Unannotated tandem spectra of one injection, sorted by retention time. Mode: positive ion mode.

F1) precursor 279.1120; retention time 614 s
mz,intensity
149.022,100
176.986,77
158.974,41
279.110,30
178.998,29
219.059,28
150.025,27
90.947,23
136.953,21
173.050,20

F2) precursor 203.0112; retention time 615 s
mz,intensity
84.960,100
159.073,50
148.981,49
147.991,47
134.963,37
132.972,33
179.036,33
201.087,31
89.085,30
135.058,30

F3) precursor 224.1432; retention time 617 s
mz,intensity
165.053,100
91.054,72
93.070,41
93.082,11
177.952,11
166.050,10
166.062,10
92.061,10
105.047,9
121.067,9

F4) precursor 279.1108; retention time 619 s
mz,intensity
149.025,100
176.985,60
219.057,53
158.975,36
202.998,35
150.031,33
153.957,28
183.052,24
255.882,24
195.999,21

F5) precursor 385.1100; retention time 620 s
mz,intensity
277.900,100
345.084,82
119.963,66
269.102,66
363.209,66
207.886,64
215.858,64
285.841,64
334.046,64
300.935,62

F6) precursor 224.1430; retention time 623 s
mz,intensity
165.054,100
91.054,96
93.068,45
119.048,31
121.065,21
122.066,16
163.043,15
166.058,12
187.977,11
103.069,9

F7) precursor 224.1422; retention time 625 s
mz,intensity
165.054,100
121.063,69
93.071,60
91.052,51
119.049,17
165.072,15
122.068,14
77.034,11
103.055,11
107.045,7

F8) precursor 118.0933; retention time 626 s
mz,intensity
99.948,100
91.049,81
115.955,79
70.888,67
112.969,57
78.081,36
101.877,33
77.068,31

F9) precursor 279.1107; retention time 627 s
mz,intensity
149.022,100
176.983,62
219.056,35
153.957,33
136.954,32
202.995,26
135.945,25
153.966,22
173.061,19
167.030,18

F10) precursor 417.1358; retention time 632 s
mz,intensity
385.082,100
345.086,38
356.894,27
417.137,25
295.092,24
313.095,24
356.907,22
399.103,22
179.047,21
285.106,20

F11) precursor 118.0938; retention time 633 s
mz,intensity
96.010,100
106.042,86
105.041,74
113.974,43
108.067,37
99.019,31

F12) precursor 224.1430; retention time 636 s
mz,intensity
165.055,100
121.065,43
93.070,36
91.054,24
120.055,17
103.056,16
222.127,9
119.043,7
163.044,7
79.055,7

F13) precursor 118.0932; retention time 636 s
mz,intensity
118.090,100
113.963,13
105.038,11
101.116,8
97.005,7
72.935,6

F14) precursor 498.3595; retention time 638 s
mz,intensity
199.135,100
331.213,22
200.134,19
199.153,16
287.183,13
463.295,11
463.277,11
109.096,10
313.901,9
359.945,9

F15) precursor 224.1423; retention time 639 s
mz,intensity
165.056,100
93.069,67
91.054,61
91.067,14
121.064,13
166.059,13
119.049,13
91.070,11
103.055,10
178.124,10

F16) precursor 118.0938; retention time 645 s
mz,intensity
118.097,100
105.036,52
106.940,43
113.023,35
115.004,29
103.944,28
99.954,27
115.966,20
94.943,19
77.044,17

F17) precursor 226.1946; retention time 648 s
mz,intensity
93.069,100
165.055,81
121.066,70
91.054,61
224.120,60
166.055,28
147.114,24
146.962,23
122.073,17
79.052,17

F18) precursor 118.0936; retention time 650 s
mz,intensity
105.038,100
113.964,24

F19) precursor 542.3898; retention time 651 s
mz,intensity
199.131,100
507.315,19
199.147,15
200.137,11
508.315,9
177.114,5
133.088,5
117.067,5
375.242,5
331.218,4

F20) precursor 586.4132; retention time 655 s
mz,intensity
199.133,100
200.132,18
201.141,12
332.210,12
551.321,12
463.284,9
518.030,8
287.181,7
334.956,7
507.309,7

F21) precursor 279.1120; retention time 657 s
mz,intensity
149.022,100
176.985,71
219.056,62
148.989,29
173.052,26
183.038,21
201.060,20
177.977,19
136.954,16
149.035,15

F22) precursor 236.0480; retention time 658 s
mz,intensity
124.997,100
176.984,84
125.013,51
153.009,38
90.948,32
144.961,30
152.930,30
97.064,29
200.001,29
135.970,28

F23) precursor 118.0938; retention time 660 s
mz,intensity
114.041,100
102.950,85
90.948,80
105.040,80
94.940,75
97.077,22

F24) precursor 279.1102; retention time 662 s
mz,intensity
219.057,100
176.983,73
149.022,50
194.995,37
279.110,37
238.049,29
173.051,28
154.963,27
153.953,22
179.001,22

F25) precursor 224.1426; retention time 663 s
mz,intensity
165.054,100
121.067,68
93.069,54
91.053,45
165.079,18
119.050,17
122.068,10
117.985,8
166.057,8
106.081,6

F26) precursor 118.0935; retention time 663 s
mz,intensity
105.036,100
110.991,42
113.961,42
94.943,41
99.949,39
111.971,29
75.007,19

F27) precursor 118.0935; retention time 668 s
mz,intensity
91.058,100
105.015,81
104.133,24

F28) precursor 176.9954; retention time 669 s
mz,intensity
137.038,100
130.011,25
97.013,21
148.094,21
117.136,18
166.025,18
92.897,17
99.980,17
115.988,17
147.023,17

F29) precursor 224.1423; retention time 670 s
mz,intensity
165.055,100
121.064,80
91.054,79
93.070,54
121.076,30
103.055,19
77.040,16
89.039,15
166.059,15
119.046,13

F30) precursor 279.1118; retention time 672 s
mz,intensity
149.023,100
176.984,61
219.061,52
136.953,41
173.051,34
178.996,31
178.973,25
203.006,23
177.984,21
158.974,21

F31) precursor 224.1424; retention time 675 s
mz,intensity
93.069,100
165.057,84
91.055,67
121.065,49
79.056,13
103.051,13
81.034,10
179.017,10
114.945,9
200.937,9

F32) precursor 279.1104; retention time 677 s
mz,intensity
149.024,100
176.985,86
219.058,63
201.047,51
121.027,27
178.998,25
153.957,24
196.006,24
135.943,22
136.950,19

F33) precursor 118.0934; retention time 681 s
mz,intensity
118.097,100
87.003,64
105.038,64
89.040,49
101.932,26

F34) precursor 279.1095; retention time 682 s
mz,intensity
149.023,100
219.054,85
176.985,57
183.037,40
178.999,31
135.944,29
173.049,27
153.952,26
197.007,21
171.039,21

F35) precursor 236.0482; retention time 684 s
mz,intensity
176.984,100
193.026,31
194.995,22
191.005,20
118.083,18
219.095,16
118.993,14
137.040,14
177.203,14
200.983,14

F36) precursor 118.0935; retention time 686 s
mz,intensity
105.038,100
115.050,47
88.927,42
91.071,21

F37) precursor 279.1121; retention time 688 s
mz,intensity
149.023,100
219.056,60
176.981,59
150.028,38
177.993,32
177.000,29
197.014,27
179.004,24
149.043,23
177.984,22

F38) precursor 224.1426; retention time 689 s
mz,intensity
165.057,100
93.070,88
121.065,53
91.054,32
103.053,24
166.058,21
149.021,15
177.955,13
121.077,12
163.081,9

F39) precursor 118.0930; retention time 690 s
mz,intensity
118.097,100
88.906,35
113.964,28

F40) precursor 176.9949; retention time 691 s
mz,intensity
137.035,100
125.007,31
92.064,25
111.967,23
91.068,20
106.991,20
138.049,20
153.941,19
139.029,18
142.979,18

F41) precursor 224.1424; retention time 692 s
mz,intensity
165.056,100
93.069,88
91.054,42
121.063,40
79.054,17
155.975,16
155.979,16
92.057,14
119.049,13
119.059,12

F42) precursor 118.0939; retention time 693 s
mz,intensity
105.038,100
100.111,91
86.096,86
107.953,86
104.965,80
112.019,57

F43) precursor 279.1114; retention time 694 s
mz,intensity
176.987,100
149.023,85
219.057,74
201.041,29
177.979,28
136.953,26
171.034,26
196.002,23
205.015,21
153.955,20

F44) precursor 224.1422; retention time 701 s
mz,intensity
165.055,100
121.065,38
166.058,32
93.070,28
119.049,25
224.143,17
177.959,16
163.038,15
92.059,14
79.053,13

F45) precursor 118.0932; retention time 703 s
mz,intensity
108.052,100
85.944,97
105.034,92
100.113,81
113.962,57
90.903,54
71.048,41
113.975,41

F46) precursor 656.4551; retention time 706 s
mz,intensity
612.422,100
303.116,38
613.422,29
613.438,18
185.099,16
285.104,15
127.031,15
614.429,11
145.043,10
330.886,10

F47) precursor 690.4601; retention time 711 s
mz,intensity
201.093,100
183.083,29
202.094,29
646.428,13
647.430,8
626.401,6
646.398,6
646.472,5
629.429,5
337.815,5

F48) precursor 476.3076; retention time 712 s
mz,intensity
335.262,100
336.261,18
352.966,10
447.290,10
335.242,10
266.940,9
289.811,9
433.088,9
261.931,9
197.123,9

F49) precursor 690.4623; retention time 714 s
mz,intensity
201.093,100
183.082,26
202.097,20
646.422,12
184.088,10
246.090,10
118.086,8
628.408,8
628.429,7
201.128,6

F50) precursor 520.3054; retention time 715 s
mz,intensity
335.258,100
336.262,46
98.983,14
335.285,14
391.814,14
438.065,12
221.067,12
305.909,12
462.886,12
393.233,11

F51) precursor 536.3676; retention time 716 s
mz,intensity
184.073,100
518.322,42
185.075,10
519.328,5
518.401,5
520.341,4
335.255,3
336.252,3
520.334,3
86.097,3

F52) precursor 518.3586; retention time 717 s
mz,intensity
335.253,100
184.076,40
371.220,29
449.361,27
254.981,25
161.089,24
394.746,24
456.735,23
219.989,22
268.892,22

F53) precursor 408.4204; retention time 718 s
mz,intensity
310.922,100
320.298,100
192.905,85
367.827,85
335.881,81
226.899,74
190.950,72
168.057,67
202.102,67
214.910,67

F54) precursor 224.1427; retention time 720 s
mz,intensity
165.056,100
93.069,65
121.066,36
91.053,34
155.976,33
166.058,23
224.140,17
114.958,13
165.078,12
119.048,10

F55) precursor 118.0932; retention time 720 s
mz,intensity
113.958,100
118.097,96
97.013,87
105.040,64
92.048,62
99.949,55
90.903,43
96.010,43
97.050,42

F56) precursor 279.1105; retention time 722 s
mz,intensity
176.983,100
149.024,73
219.055,70
177.981,29
178.997,23
158.976,22
131.979,19
177.008,17
252.944,17
154.081,17

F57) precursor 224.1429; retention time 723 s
mz,intensity
165.055,100
91.055,70
93.070,60
121.062,55
166.057,18
119.052,18
132.978,17
92.058,15
77.037,13
148.962,12

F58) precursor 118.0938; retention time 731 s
mz,intensity
114.055,100
105.038,90
113.964,88
83.933,73
72.933,63
76.930,63
87.904,61
87.981,46
97.043,41
101.133,29

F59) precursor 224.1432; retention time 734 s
mz,intensity
165.055,100
91.055,86
93.069,78
121.063,65
166.054,32
165.071,17
91.062,17
122.065,15
93.083,14
148.959,13

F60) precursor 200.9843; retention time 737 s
mz,intensity
84.962,100
141.955,50
148.983,44
196.989,43
159.970,41
100.967,31
115.976,31
116.973,29
131.973,28
162.035,28

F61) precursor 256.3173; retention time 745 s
mz,intensity
144.172,100
176.986,39
192.993,38
135.969,35
217.997,35
159.970,34
230.953,30
138.128,28
174.977,27
182.994,27

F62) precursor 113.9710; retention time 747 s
mz,intensity
98.003,100
98.013,90
105.955,85
109.010,83
96.940,65
95.030,40
84.882,30

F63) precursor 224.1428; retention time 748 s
mz,intensity
165.054,100
93.069,81
121.065,80
91.056,57
149.022,42
150.024,40
119.048,30
179.991,20
120.058,19
103.053,15

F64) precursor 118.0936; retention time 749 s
mz,intensity
100.107,100
91.055,75
84.115,46

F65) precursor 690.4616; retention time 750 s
mz,intensity
201.095,100
654.392,42
610.402,30
246.092,30
646.417,28
628.403,26
574.382,21
200.088,20
202.101,20
178.130,20

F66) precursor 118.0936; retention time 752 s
mz,intensity
105.037,100
103.054,64
86.095,62
102.954,58
77.955,49
102.052,49
89.941,44
76.932,38
102.040,25

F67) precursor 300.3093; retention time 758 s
mz,intensity
282.288,100
235.894,88
130.072,71
233.905,63
269.077,59
187.023,56
236.876,56
208.900,54
235.871,54
298.177,54

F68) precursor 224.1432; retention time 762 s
mz,intensity
165.055,100
93.069,82
91.054,50
121.063,19
120.054,17
79.054,17
148.962,15
119.049,13
93.089,13
187.967,12

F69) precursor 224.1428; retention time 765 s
mz,intensity
165.054,100
121.064,72
93.069,58
91.055,38
177.950,22
92.057,14
92.048,14
119.052,13
94.073,13
95.051,13

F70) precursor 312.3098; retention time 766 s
mz,intensity
294.279,100
295.283,36
86.062,32
264.273,27
264.261,25
95.087,16
91.055,14
185.096,10
141.128,10
296.274,10

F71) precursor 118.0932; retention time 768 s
mz,intensity
106.013,100
97.010,97
99.886,92
105.043,84
112.964,84
109.957,79
106.945,61
76.938,58
114.049,55
112.016,29

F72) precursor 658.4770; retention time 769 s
mz,intensity
230.094,100
230.098,88
186.106,54
185.100,34
127.032,24
127.039,20
623.398,20
614.436,16
230.142,14
622.406,13

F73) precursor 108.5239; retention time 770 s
mz,intensity
106.014,100
97.010,26
72.935,25
99.946,22

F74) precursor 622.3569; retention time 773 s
mz,intensity
315.236,100
162.026,62
219.216,57
179.048,53
622.360,51
493.256,49
547.287,48
493.274,47
203.105,45
402.055,42

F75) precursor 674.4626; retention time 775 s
mz,intensity
246.090,100
202.102,89
201.094,75
638.402,53
184.090,51
639.400,37
118.087,35
630.439,31
594.416,31
576.397,30

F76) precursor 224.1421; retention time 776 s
mz,intensity
93.072,100
165.056,93
121.064,92
91.053,68
119.048,59
132.962,20
156.978,19
163.042,19
92.061,18
200.973,18

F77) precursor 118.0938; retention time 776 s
mz,intensity
86.093,100
102.946,100
105.040,66
75.925,54
113.964,46
86.899,44
98.867,44
79.108,34
81.938,34
103.957,29

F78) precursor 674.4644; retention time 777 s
mz,intensity
246.092,100
638.399,74
201.094,67
594.412,65
202.099,62
184.091,40
639.401,28
630.421,27
143.028,27
576.401,23

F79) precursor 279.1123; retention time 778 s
mz,intensity
219.057,100
176.982,86
149.026,48
173.048,40
258.894,27
153.952,25
150.025,23
155.939,22
136.954,20
201.037,20

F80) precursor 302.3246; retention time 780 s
mz,intensity
284.295,100
113.058,31
285.298,24
261.896,23
266.285,14
95.085,12
212.230,12
156.054,11
243.039,11
253.900,11

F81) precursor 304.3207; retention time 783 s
mz,intensity
91.054,100
212.235,34
258.887,23
210.920,18
281.901,17
113.059,17
249.913,14
261.898,13
279.904,13
193.023,13

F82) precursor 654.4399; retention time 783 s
mz,intensity
610.415,100
611.409,50
143.028,30
611.390,30
140.066,28
593.390,27
592.388,23
493.768,22
635.234,22
590.390,21

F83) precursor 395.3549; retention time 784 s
mz,intensity
332.292,100
330.907,88
331.824,83
351.832,80
345.896,76
254.916,75
133.977,59
252.976,52
133.100,51
276.862,51

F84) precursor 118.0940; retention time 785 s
mz,intensity
113.980,100
102.948,94
78.930,72
110.988,58
111.864,39
111.908,39

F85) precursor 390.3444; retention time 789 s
mz,intensity
149.022,100
314.920,62
132.064,61
270.866,50
139.052,47
259.065,46
217.011,43
142.102,40
253.215,39
291.984,39

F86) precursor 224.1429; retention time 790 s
mz,intensity
165.054,100
91.054,79
93.070,64
121.068,34
132.957,16
177.958,15
166.075,15
119.048,14
166.065,13
159.945,13

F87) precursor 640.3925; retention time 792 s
mz,intensity
337.272,100
230.099,79
304.081,41
140.070,31
186.108,31
337.318,31
231.089,18
263.233,17
286.921,15
421.170,15

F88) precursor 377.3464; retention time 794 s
mz,intensity
157.102,100
159.118,52
377.349,50
118.047,35
130.097,35
107.081,32
160.128,30
225.883,30
142.082,29
194.108,28

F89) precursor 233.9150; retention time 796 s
mz,intensity
92.914,100
151.941,98
115.961,84
193.027,78
95.086,68
225.891,68
89.049,66
219.032,66
92.897,62
100.968,62

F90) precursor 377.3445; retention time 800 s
mz,intensity
157.103,100
142.080,67
159.116,61
377.349,45
141.072,22
157.116,20
253.196,19
129.068,18
237.172,15
197.133,15

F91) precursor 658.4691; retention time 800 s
mz,intensity
246.091,100
202.099,69
184.089,24
201.092,23
614.435,15
614.429,13
614.442,11
118.087,10
596.427,8
203.100,7

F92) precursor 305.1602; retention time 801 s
mz,intensity
193.012,100
165.016,16
211.022,14
194.017,8
193.035,7
137.025,5
225.038,4
81.033,3
212.024,3
195.015,2

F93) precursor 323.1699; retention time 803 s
mz,intensity
193.013,100
305.138,72
165.018,35
211.023,28
109.028,21
137.023,15
306.144,13
305.161,11
81.034,8
107.012,6

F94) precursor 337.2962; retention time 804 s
mz,intensity
305.139,100
193.008,73
169.885,38
323.147,36
193.019,28
204.899,27
230.882,23
151.039,18
184.094,18
305.180,16

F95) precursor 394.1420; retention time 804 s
mz,intensity
352.827,100
347.889,79
149.026,76
253.195,72
212.968,71
349.888,67
115.964,58
272.936,48
80.057,44
279.093,44

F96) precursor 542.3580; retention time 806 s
mz,intensity
483.250,100
146.984,32
86.096,24
484.247,16
359.258,9
337.271,9
298.021,6
381.271,6
137.103,6
171.083,6

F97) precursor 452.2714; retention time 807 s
mz,intensity
184.073,100
125.000,16
86.096,10
184.095,6
210.189,3
104.105,3
185.076,3
434.221,2
428.831,2

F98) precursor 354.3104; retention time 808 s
mz,intensity
103.076,100
175.130,15
87.046,12
261.218,10
163.126,9
119.068,9
104.079,8
163.145,8
163.135,7
220.882,5

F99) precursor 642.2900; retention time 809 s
mz,intensity
305.981,100
104.111,33
118.090,30
582.722,28
306.991,26
517.988,22
446.914,21
266.967,19
558.410,19
578.043,19

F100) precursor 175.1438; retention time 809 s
mz,intensity
92.901,100
151.939,31
91.050,29
142.014,27
103.952,21
107.958,18
152.970,18
93.032,16
119.083,16
150.958,16
